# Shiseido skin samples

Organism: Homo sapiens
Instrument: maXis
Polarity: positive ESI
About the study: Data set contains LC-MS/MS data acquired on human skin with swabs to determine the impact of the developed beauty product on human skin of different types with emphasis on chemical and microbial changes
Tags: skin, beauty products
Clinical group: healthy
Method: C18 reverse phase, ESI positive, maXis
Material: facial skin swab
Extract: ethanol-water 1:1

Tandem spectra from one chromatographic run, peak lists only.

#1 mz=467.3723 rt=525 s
+++ [25-100%]: 467.370
++ [5-25%]: 175.149	206.892	352.851	433.294	464.736	465.312	465.397

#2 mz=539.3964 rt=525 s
+++ [25-100%]: 539.391
++ [5-25%]: 133.100	178.095	219.874	227.194	282.278	298.232	310.368	536.424	537.410	537.538
+ [0-5%]: 217.190	287.229	380.781	444.414	492.697	521.417	537.318

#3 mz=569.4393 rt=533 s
+++ [25-100%]: 569.436
++ [5-25%]: 266.245	282.275	310.313	566.526	566.570
+ [0-5%]: 87.048	133.068	236.234	247.255	300.273	328.343	426.293	531.495	552.511	553.498	554.493	567.434

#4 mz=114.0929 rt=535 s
+++ [25-100%]: 114.091
++ [5-25%]: 97.063

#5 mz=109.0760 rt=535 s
+++ [25-100%]: 109.077
++ [5-25%]: 100.509

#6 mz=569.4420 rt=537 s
+++ [25-100%]: 177.118	264.264	266.253	282.284	300.302	311.322	342.782	349.182	387.227	395.387	431.439	500.742	513.255	538.312	566.262	566.557	566.591	567.422

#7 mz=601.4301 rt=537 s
+++ [25-100%]: 601.432
++ [5-25%]: 89.050	167.042	168.107	217.105	259.208	309.284	325.307	327.272	338.285	353.254	361.261	461.199	512.373	598.399	598.945	599.019	599.878

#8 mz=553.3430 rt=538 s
+++ [25-100%]: 497.283	498.285
++ [5-25%]: 133.083	247.934	250.249	279.945	284.283	285.002	309.282	329.232	442.215	471.971	499.294	527.977	528.977	537.022	546.003	548.987

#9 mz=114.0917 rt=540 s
+++ [25-100%]: 114.093
++ [5-25%]: 114.131

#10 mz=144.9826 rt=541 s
+++ [25-100%]: 121.966	144.981
++ [5-25%]: 131.973
+ [0-5%]: 85.037

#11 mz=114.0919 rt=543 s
+++ [25-100%]: 114.092
++ [5-25%]: 113.073	113.106	114.058

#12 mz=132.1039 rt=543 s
+++ [25-100%]: 86.098	132.102
++ [5-25%]: 101.012	114.062
+ [0-5%]: 115.960

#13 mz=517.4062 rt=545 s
+++ [25-100%]: 514.264	515.278	517.399
++ [5-25%]: 133.084	176.115	199.166	205.210	251.049	255.207	290.828	340.337	341.335	402.134	403.152	408.755	444.996	465.252	515.848

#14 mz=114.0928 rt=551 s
+++ [25-100%]: 114.092
++ [5-25%]: 114.125

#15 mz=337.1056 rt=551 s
+++ [25-100%]: 337.104
++ [5-25%]: 156.920	279.235	335.170	335.212
+ [0-5%]: 296.232

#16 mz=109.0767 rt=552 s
+++ [25-100%]: 109.075
++ [5-25%]: 109.547

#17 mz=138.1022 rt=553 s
+++ [25-100%]: 119.068	138.102

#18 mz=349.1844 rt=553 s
+++ [25-100%]: 349.184
++ [5-25%]: 180.874	329.169

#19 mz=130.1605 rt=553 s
+++ [25-100%]: 111.019	130.161

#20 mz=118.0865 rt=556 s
+++ [25-100%]: 118.086

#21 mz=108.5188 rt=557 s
+++ [25-100%]: 108.080

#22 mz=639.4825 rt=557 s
+++ [25-100%]: 639.485
++ [5-25%]: 99.042	205.195	233.172	265.265	267.234	283.259	303.144	348.722	376.991	380.249	637.406
+ [0-5%]: 85.098	95.088	96.087	133.086	179.183	237.222

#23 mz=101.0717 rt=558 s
+++ [25-100%]: 101.071
++ [5-25%]: 85.063
+ [0-5%]: 85.989

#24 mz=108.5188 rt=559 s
+++ [25-100%]: 102.515

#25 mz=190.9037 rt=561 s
+++ [25-100%]: 119.019	120.025	150.953	151.124	161.081	163.088	169.957	172.976

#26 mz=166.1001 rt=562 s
+++ [25-100%]: 166.099
++ [5-25%]: 84.079	123.079	125.083

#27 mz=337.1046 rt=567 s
+++ [25-100%]: 337.106
++ [5-25%]: 95.084	319.288	335.217
+ [0-5%]: 216.275	298.213

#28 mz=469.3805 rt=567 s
+++ [25-100%]: 469.374
++ [5-25%]: 97.102	111.079	132.984	176.978	208.907	211.096	272.967	285.163	286.092	287.180	298.875	305.184	330.322	345.817	423.325	467.316	467.389

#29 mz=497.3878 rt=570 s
+++ [25-100%]: 127.112	365.277	449.475	479.251

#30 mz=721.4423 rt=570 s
+++ [25-100%]: 165.105	663.477	721.448
++ [5-25%]: 84.042	115.109	215.145	287.182	308.249	309.273	316.071	377.240	497.379	533.352	543.358	661.488	663.404	664.467	718.439

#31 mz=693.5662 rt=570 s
+++ [25-100%]: 497.387	498.391
++ [5-25%]: 139.149	158.117	205.199	209.143	339.141	369.199	377.235	383.259	480.382	497.436	499.376	542.318	637.445	690.462	691.485	693.558

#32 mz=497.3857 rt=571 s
+++ [25-100%]: 497.387
++ [5-25%]: 494.273
+ [0-5%]: 99.118	217.143	225.089	311.970	481.247	495.241

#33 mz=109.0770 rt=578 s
+++ [25-100%]: 100.010	109.076

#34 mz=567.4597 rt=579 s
+++ [25-100%]: 567.462
++ [5-25%]: 212.128	227.192	282.267	284.265	310.317	345.244	565.444	565.838
+ [0-5%]: 145.104	211.128	240.826	283.261	309.335	359.258	500.981	525.383	564.431

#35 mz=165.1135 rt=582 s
+++ [25-100%]: 148.091

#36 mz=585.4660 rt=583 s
+++ [25-100%]: 585.464
++ [5-25%]: 180.898	240.862	241.190	361.305	378.979	415.914	416.782	519.474	549.419	560.998	582.497	583.326	583.387	583.476
+ [0-5%]: 181.049	439.385	551.931

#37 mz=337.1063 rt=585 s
+++ [25-100%]: 337.106
++ [5-25%]: 319.276	335.158	335.271

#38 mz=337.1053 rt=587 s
+++ [25-100%]: 337.102
++ [5-25%]: 173.173	214.071	335.215
+ [0-5%]: 285.917	319.284	335.185

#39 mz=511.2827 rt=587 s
+++ [25-100%]: 142.939	511.289
++ [5-25%]: 144.932	160.951	202.116	492.997
+ [0-5%]: 161.957	397.053	444.864	454.782

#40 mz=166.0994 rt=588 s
+++ [25-100%]: 124.089	166.097

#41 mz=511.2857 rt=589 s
+++ [25-100%]: 142.938	511.278
++ [5-25%]: 144.946	160.955	163.149	165.920	321.243	336.086	345.417	397.364
+ [0-5%]: 495.447	503.311	508.336	509.448

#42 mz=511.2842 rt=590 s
+++ [25-100%]: 142.939
++ [5-25%]: 158.965	160.948	511.280
+ [0-5%]: 162.964	271.240

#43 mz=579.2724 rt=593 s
+++ [25-100%]: 164.921
++ [5-25%]: 102.072	142.939	159.984	210.923	210.965	237.100	357.144	425.267	511.274	579.273
+ [0-5%]: 210.125	327.339

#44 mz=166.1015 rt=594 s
+++ [25-100%]: 166.098
++ [5-25%]: 121.011	125.079

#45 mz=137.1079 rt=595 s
+++ [25-100%]: 137.109
++ [5-25%]: 109.076

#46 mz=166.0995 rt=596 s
+++ [25-100%]: 124.089	166.100
++ [5-25%]: 83.074	106.902	125.081	135.087
+ [0-5%]: 91.932	106.920

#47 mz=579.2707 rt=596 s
+++ [25-100%]: 164.921
++ [5-25%]: 210.927	579.268
+ [0-5%]: 164.956	222.925	511.288	533.060

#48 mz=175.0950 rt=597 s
+++ [25-100%]: 159.101	160.089	175.098

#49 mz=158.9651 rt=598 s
+++ [25-100%]: 96.976	97.970	98.069	113.966	114.985	116.081	117.963	131.973	132.963	133.978	134.002	136.976	140.960	141.961	147.972	148.976	149.985
++ [5-25%]: 141.937

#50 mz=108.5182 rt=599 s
+++ [25-100%]: 77.999	87.006	89.006	90.948	97.010	97.030	97.954	98.013	107.018
++ [5-25%]: 100.014	100.959

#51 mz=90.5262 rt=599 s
+++ [25-100%]: 88.024
++ [5-25%]: 79.018	79.059

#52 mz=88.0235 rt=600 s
+++ [25-100%]: 87.991	88.023
